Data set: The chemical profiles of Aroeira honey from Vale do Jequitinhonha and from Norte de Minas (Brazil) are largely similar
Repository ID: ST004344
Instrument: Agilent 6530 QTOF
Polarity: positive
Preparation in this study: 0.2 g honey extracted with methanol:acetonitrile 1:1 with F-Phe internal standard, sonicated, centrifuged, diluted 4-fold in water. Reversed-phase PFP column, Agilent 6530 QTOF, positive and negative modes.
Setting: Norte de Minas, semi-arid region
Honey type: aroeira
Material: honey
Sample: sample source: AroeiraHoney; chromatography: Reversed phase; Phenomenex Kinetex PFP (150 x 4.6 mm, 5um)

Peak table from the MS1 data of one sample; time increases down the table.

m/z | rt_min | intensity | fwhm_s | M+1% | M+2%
112.954 | 11.03 | 1.2e3 | 4 | - | -
209.114 | 11.04 | 4.1e3 | 6 | - | -
355.173 | 11.04 | 3.9e3 | 4 | - | -
281.134 | 11.04 | 1.3e3 | 9 | - | -
179.070 | 11.04 | 1.1e3 | 12 | - | -
198.126 | 11.04 | 1.1e3 | 5 | - | -
223.093 | 11.04 | 1.0e3 | 11 | - | -
281.138 | 11.05 | 1.2e3 | 6 | - | -
201.122 | 11.05 | 1.2e3 | 3 | - | -
408.157 | 11.05 | 1.1e3 | 5 | - | -
327.131 | 11.05 | 1.0e3 | 3 | - | -
323.141 | 11.06 | 3.0e3 | 5 | - | -
307.064 | 11.06 | 1.3e3 | 7 | - | -
352.097 | 11.06 | 1.2e3 | 5 | - | -
124.039 | 11.06 | 1.1e3 | 4 | - | -
344.149 | 11.07 | 1.9e3 | 9 | - | -
170.996 | 11.07 | 1.2e3 | 10 | - | -
361.148 | 11.07 | 1.2e3 | 6 | - | -
325.113 | 11.07 | 1.1e3 | 14 | - | -
347.167 | 11.07 | 1.0e3 | 11 | - | -
227.117 | 11.07 | 2.5e3 | 4 | - | -
205.097 | 11.07 | 1.6e3 | 5 | - | -
441.801 | 11.07 | 1.3e3 | 21 | - | -
165.055 | 11.07 | 1.2e3 | 22 | - | -
153.128 | 11.07 | 1.1e3 | 3 | - | -
261.132 | 11.07 | 1.1e3 | 4 | - | -
134.941 | 11.07 | 9.8e2 | 5 | - | -
289.123 | 11.08 | 1.4e3 | 5 | - | -
503.192 | 11.08 | 1.3e3 | 4 | - | -
119.025 | 11.08 | 1.1e3 | 3 | - | -
309.126 | 11.08 | 1.0e3 | 3 | - | -
350.109 | 11.08 | 9.8e2 | 5 | - | -
345.152 | 11.09 | 2.3e3 | 4 | - | -
228.064 | 11.09 | 1.7e3 | 4 | - | -
136.112 | 11.09 | 1.7e3 | 27 | - | -
217.048 | 11.09 | 1.5e3 | 22 | - | -
351.133 | 11.09 | 1.4e3 | 7 | - | -
119.086 | 11.09 | 1.1e3 | 14 | - | -
121.064 | 11.10 | 2.9e3 | 4 | - | -
329.167 | 11.10 | 2.5e3 | 4 | - | -
241.943 | 11.10 | 2.4e3 | 76 | - | -
217.109 | 11.10 | 1.3e3 | 7 | - | -
441.298 | 11.10 | 1.2e3 | 12 | - | -
307.111 | 11.10 | 1.1e3 | 3 | - | -
365.111 | 11.11 | 3.4e3 | 4 | - | -
387.097 | 11.11 | 2.2e3 | 4 | - | -
231.104 | 11.11 | 1.2e3 | 3 | - | -
261.127 | 11.11 | 1.2e3 | 6 | - | -
349.183 | 11.11 | 1.0e3 | 22 | - | -
187.113 | 11.11 | 9.5e2 | 3 | - | -
348.124 | 11.12 | 1.6e3 | 16 | - | -
221.083 | 11.12 | 1.4e3 | 5 | - | -
130.063 | 11.12 | 1.1e3 | 11 | - | -
391.130 | 11.12 | 9.6e2 | 6 | - | -
363.118 | 11.12 | 9.6e2 | 7 | - | -
201.078 | 11.13 | 1.7e3 | 6 | - | -
285.134 | 11.13 | 2.2e3 | 7 | - | -
301.186 | 11.13 | 1.4e3 | 2 | - | -
120.045 | 11.13 | 1.2e3 | 10 | - | -
271.151 | 11.13 | 1.0e3 | 3 | - | -
327.138 | 11.13 | 9.9e2 | 9 | - | -
245.137 | 11.13 | 9.8e2 | 11 | - | -
105.070 | 11.14 | 2.9e3 | 7 | - | -
401.113 | 11.14 | 1.2e3 | 6 | - | -
401.175 | 11.14 | 1.1e3 | 5 | - | -
299.102 | 11.14 | 1.1e3 | 5 | - | -
455.185 | 11.14 | 1.1e3 | 5 | - | -
162.057 | 11.14 | 1.1e3 | 8 | - | -
162.114 | 11.14 | 9.6e2 | 3 | - | -
373.183 | 11.14 | 9.5e2 | 7 | - | -
340.179 | 11.15 | 3.3e3 | 4 | - | -
278.137 | 11.15 | 2.4e3 | 5 | - | -
148.039 | 11.16 | 1.5e3 | 6 | - | -
349.177 | 11.16 | 9.6e2 | 6 | - | -
251.127 | 11.16 | 9.6e2 | 5 | - | -
151.111 | 11.17 | 3.1e3 | 5 | - | -
333.158 | 11.17 | 2.4e3 | 4 | - | -
169.122 | 11.17 | 2.1e3 | 4 | - | -
287.146 | 11.17 | 1.7e3 | 17 | - | -
265.023 | 11.17 | 1.5e3 | 12 | - | -
415.127 | 11.17 | 1.3e3 | 5 | - | -
657.365 | 11.18 | 2.4e3 | 5 | 43 | -
331.174 | 11.18 | 1.6e3 | 4 | - | -
109.068 | 11.18 | 1.5e3 | 9 | - | -
133.102 | 11.18 | 1.4e3 | 4 | - | -
150.128 | 11.18 | 1.4e3 | 16 | - | -
151.075 | 11.18 | 1.1e3 | 12 | - | -
331.109 | 11.18 | 9.5e2 | 7 | - | -
123.116 | 11.18 | 2.2e3 | 7 | - | -
244.942 | 11.18 | 1.8e3 | 38 | - | -
100.932 | 11.18 | 1.4e3 | 22 | - | -
348.166 | 11.18 | 1.0e3 | 5 | - | -
483.176 | 11.19 | 2.4e3 | 7 | - | -
149.060 | 11.19 | 1.9e3 | 6 | - | -
348.087 | 11.19 | 1.4e3 | 6 | - | -
153.091 | 11.19 | 1.2e3 | 6 | - | -
548.328 | 11.19 | 1.0e3 | 4 | - | -
217.105 | 11.19 | 1.0e3 | 6 | - | -
305.063 | 11.20 | 2.0e3 | 5 | - | -
459.162 | 11.20 | 1.1e3 | 4 | - | -
